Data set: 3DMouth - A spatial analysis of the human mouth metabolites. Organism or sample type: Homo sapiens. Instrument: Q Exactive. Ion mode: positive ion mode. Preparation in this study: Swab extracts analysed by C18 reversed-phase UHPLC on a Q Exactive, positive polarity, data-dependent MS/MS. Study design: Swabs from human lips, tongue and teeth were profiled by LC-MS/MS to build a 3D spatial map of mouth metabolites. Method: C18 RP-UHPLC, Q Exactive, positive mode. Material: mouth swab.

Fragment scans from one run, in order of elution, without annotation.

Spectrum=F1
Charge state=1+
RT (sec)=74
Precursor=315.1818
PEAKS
mz: 106.065, abundance: 0.06
mz: 108.070, abundance: 0.04
mz: 114.092, abundance: 0.22
mz: 122.086, abundance: 0.08
mz: 123.092, abundance: 1.00
mz: 124.095, abundance: 0.08
mz: 134.085, abundance: 0.03
mz: 140.109, abundance: 0.05
mz: 149.073, abundance: 0.05
mz: 149.107, abundance: 0.07
mz: 158.118, abundance: 0.27
mz: 167.120, abundance: 0.46
mz: 168.121, abundance: 0.04
mz: 175.087, abundance: 0.13
mz: 193.097, abundance: 0.26
mz: 194.101, abundance: 0.05
mz: 216.123, abundance: 0.05

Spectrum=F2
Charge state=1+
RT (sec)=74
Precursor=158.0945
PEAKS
mz: 88.969, abundance: 0.16
mz: 90.948, abundance: 0.22
mz: 97.008, abundance: 0.17
mz: 106.065, abundance: 0.25
mz: 106.992, abundance: 0.19
mz: 107.074, abundance: 0.07
mz: 107.951, abundance: 0.17
mz: 108.068, abundance: 0.07
mz: 108.958, abundance: 0.07
mz: 113.964, abundance: 0.09
mz: 114.092, abundance: 0.09
mz: 114.972, abundance: 0.21
mz: 123.092, abundance: 0.36
mz: 125.003, abundance: 0.52
mz: 125.961, abundance: 0.29
mz: 128.951, abundance: 1.00
mz: 134.047, abundance: 0.08
mz: 135.945, abundance: 0.53
mz: 146.961, abundance: 0.84
mz: 149.071, abundance: 0.58
mz: 149.107, abundance: 0.59
mz: 153.956, abundance: 0.44

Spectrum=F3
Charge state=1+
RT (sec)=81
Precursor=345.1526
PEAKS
mz: 102.093, abundance: 0.12
mz: 114.092, abundance: 0.41
mz: 140.070, abundance: 0.16
mz: 141.115, abundance: 0.05
mz: 148.036, abundance: 0.03
mz: 155.072, abundance: 0.06
mz: 155.961, abundance: 0.03
mz: 173.083, abundance: 0.04
mz: 179.120, abundance: 0.03
mz: 212.210, abundance: 0.03
mz: 215.177, abundance: 0.04
mz: 316.756, abundance: 0.03
mz: 345.152, abundance: 1.00

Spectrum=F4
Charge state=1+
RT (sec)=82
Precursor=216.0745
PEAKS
mz: 83.050, abundance: 0.11
mz: 83.086, abundance: 0.03
mz: 85.065, abundance: 0.03
mz: 87.045, abundance: 0.02
mz: 89.024, abundance: 0.03
mz: 89.060, abundance: 0.09
mz: 101.060, abundance: 0.15
mz: 111.044, abundance: 0.57
mz: 114.092, abundance: 0.27
mz: 127.076, abundance: 0.05
mz: 129.055, abundance: 0.22
mz: 155.070, abundance: 1.00
mz: 156.074, abundance: 0.05
mz: 173.081, abundance: 0.83
mz: 174.084, abundance: 0.04
mz: 194.943, abundance: 0.10
mz: 199.096, abundance: 0.10
mz: 216.074, abundance: 0.65

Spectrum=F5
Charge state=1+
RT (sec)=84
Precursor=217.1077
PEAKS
mz: 83.050, abundance: 0.14
mz: 83.085, abundance: 0.02
mz: 85.066, abundance: 0.03
mz: 87.044, abundance: 0.02
mz: 89.024, abundance: 0.03
mz: 89.060, abundance: 0.09
mz: 101.060, abundance: 0.13
mz: 111.044, abundance: 0.52
mz: 112.048, abundance: 0.04
mz: 113.059, abundance: 0.02
mz: 114.092, abundance: 0.27
mz: 127.076, abundance: 0.05
mz: 129.055, abundance: 0.24
mz: 155.070, abundance: 1.00
mz: 156.074, abundance: 0.11
mz: 173.081, abundance: 0.83
mz: 174.084, abundance: 0.09
mz: 191.117, abundance: 0.03
mz: 194.943, abundance: 0.12
mz: 199.097, abundance: 0.09
mz: 217.107, abundance: 0.78

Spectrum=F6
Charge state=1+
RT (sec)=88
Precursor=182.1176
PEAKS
mz: 90.948, abundance: 0.05
mz: 95.051, abundance: 0.01
mz: 100.052, abundance: 0.01
mz: 100.113, abundance: 0.01
mz: 105.035, abundance: 0.04
mz: 112.968, abundance: 0.06
mz: 113.964, abundance: 0.57
mz: 123.056, abundance: 0.01
mz: 131.974, abundance: 0.33
mz: 132.961, abundance: 0.03
mz: 140.963, abundance: 0.01
mz: 141.960, abundance: 0.10
mz: 155.977, abundance: 0.05
mz: 158.975, abundance: 0.04
mz: 159.969, abundance: 0.14
mz: 176.983, abundance: 0.06
mz: 177.958, abundance: 0.02
mz: 182.120, abundance: 1.00

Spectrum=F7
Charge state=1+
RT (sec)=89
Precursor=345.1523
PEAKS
mz: 86.050, abundance: 0.02
mz: 102.093, abundance: 0.05
mz: 109.027, abundance: 0.02
mz: 114.092, abundance: 0.21
mz: 140.070, abundance: 0.13
mz: 149.073, abundance: 0.02
mz: 155.072, abundance: 0.09
mz: 173.083, abundance: 0.04
mz: 181.839, abundance: 0.03
mz: 217.110, abundance: 0.02
mz: 247.052, abundance: 0.02
mz: 296.769, abundance: 0.02
mz: 343.297, abundance: 0.02
mz: 345.152, abundance: 1.00

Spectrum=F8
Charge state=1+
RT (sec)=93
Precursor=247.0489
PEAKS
mz: 101.061, abundance: 0.02
mz: 111.045, abundance: 0.07
mz: 114.092, abundance: 1.00
mz: 115.095, abundance: 0.72
mz: 116.098, abundance: 0.05
mz: 118.088, abundance: 0.04
mz: 129.056, abundance: 0.04
mz: 142.086, abundance: 0.11
mz: 155.072, abundance: 0.04
mz: 158.118, abundance: 0.16
mz: 159.121, abundance: 0.23
mz: 160.124, abundance: 0.03
mz: 173.084, abundance: 0.04
mz: 185.015, abundance: 0.04
mz: 203.023, abundance: 0.06
mz: 221.036, abundance: 0.02
mz: 231.091, abundance: 0.05
mz: 232.075, abundance: 0.04
mz: 247.049, abundance: 0.10

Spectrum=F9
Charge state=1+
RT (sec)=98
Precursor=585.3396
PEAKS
mz: 114.092, abundance: 0.36
mz: 115.096, abundance: 0.02
mz: 123.092, abundance: 0.14
mz: 149.072, abundance: 0.03
mz: 158.117, abundance: 1.00
mz: 159.123, abundance: 0.12
mz: 193.100, abundance: 0.20
mz: 219.076, abundance: 0.31
mz: 220.082, abundance: 0.03
mz: 245.189, abundance: 0.07
mz: 341.161, abundance: 0.48
mz: 342.133, abundance: 0.02
mz: 342.170, abundance: 0.10
mz: 353.936, abundance: 0.03
mz: 585.339, abundance: 0.33

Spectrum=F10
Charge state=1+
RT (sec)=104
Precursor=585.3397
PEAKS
mz: 114.092, abundance: 0.35
mz: 123.093, abundance: 0.10
mz: 149.073, abundance: 0.07
mz: 158.118, abundance: 1.00
mz: 159.121, abundance: 0.09
mz: 193.097, abundance: 0.21
mz: 194.103, abundance: 0.03
mz: 219.076, abundance: 0.32
mz: 220.082, abundance: 0.02
mz: 245.190, abundance: 0.07
mz: 341.161, abundance: 0.43
mz: 342.170, abundance: 0.09
mz: 585.340, abundance: 0.40

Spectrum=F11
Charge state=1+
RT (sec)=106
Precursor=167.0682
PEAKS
mz: 84.960, abundance: 0.25
mz: 102.971, abundance: 0.07
mz: 109.065, abundance: 0.02
mz: 116.966, abundance: 0.05
mz: 120.981, abundance: 0.04
mz: 121.076, abundance: 0.03
mz: 123.092, abundance: 0.06
mz: 124.076, abundance: 0.04
mz: 126.091, abundance: 1.00
mz: 127.075, abundance: 0.10
mz: 139.982, abundance: 0.05
mz: 149.071, abundance: 0.09
mz: 167.068, abundance: 0.07

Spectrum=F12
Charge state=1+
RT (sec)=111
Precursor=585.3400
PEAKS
mz: 114.092, abundance: 0.36
mz: 115.096, abundance: 0.02
mz: 123.092, abundance: 0.12
mz: 149.073, abundance: 0.06
mz: 158.118, abundance: 1.00
mz: 159.121, abundance: 0.09
mz: 193.097, abundance: 0.16
mz: 219.076, abundance: 0.36
mz: 220.083, abundance: 0.06
mz: 245.190, abundance: 0.06
mz: 305.147, abundance: 0.18
mz: 336.147, abundance: 0.02
mz: 341.161, abundance: 0.44
mz: 342.165, abundance: 0.13
mz: 585.339, abundance: 0.32
